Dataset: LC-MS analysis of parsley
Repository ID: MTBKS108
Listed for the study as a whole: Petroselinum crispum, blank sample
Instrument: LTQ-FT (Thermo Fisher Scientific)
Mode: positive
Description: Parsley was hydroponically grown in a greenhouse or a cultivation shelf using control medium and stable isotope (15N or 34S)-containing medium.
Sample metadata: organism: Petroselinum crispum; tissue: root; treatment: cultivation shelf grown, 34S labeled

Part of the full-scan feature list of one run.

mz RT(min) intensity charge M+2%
518.8378 73.11 5.9e4 - -
518.0902 73.11 5.9e4 - -
613.6920 73.11 5.7e4 - -
846.0728 73.11 5.3e4 - -
1343.8789 73.11 4.8e4 - -
1348.9162 73.11 4.6e4 - -
480.4912 73.11 4.6e4 - -
516.2306 73.11 4.4e4 - -
481.7787 73.11 4.3e4 - -
845.0783 73.11 4.1e4 - -
560.7582 73.11 3.8e4 - -
614.2936 73.11 3.8e4 - -
552.8657 73.11 3.8e4 - -
674.4834 73.11 3.5e4 - -
450.5060 73.11 3.5e4 - -
562.5125 73.11 3.5e4 - -
1124.5174 73.11 3.3e4 - -
480.1703 73.11 3.2e4 - -
519.9632 73.11 3.2e4 - -
559.8849 73.11 2.8e4 - -
843.0971 73.14 1.1e5 - -
677.0235 73.14 7.7e4 - -
502.6186 73.14 7.6e4 - -
560.3212 73.14 7.3e4 - -
519.5874 73.14 4.9e4 2 -
1353.9988 73.14 4.8e4 - -
482.1018 73.14 4.2e4 - -
520.3392 73.14 4.0e4 - -
559.4494 73.14 3.9e4 - -
840.1423 73.14 3.6e4 - -
1129.4084 73.14 3.5e4 - -
425.3085 73.14 3.1e4 - -
517.5927 73.14 2.8e4 - -
254.0857 73.16 4.1e4 - -
483.0733 73.16 3.6e4 - -
963.5333 73.16 3.5e4 - -
394.9237 73.16 3.2e4 - -
532.1233 73.16 2.8e4 - -
552.8831 73.19 1.2e5 - -
614.3159 73.19 1.0e5 - -
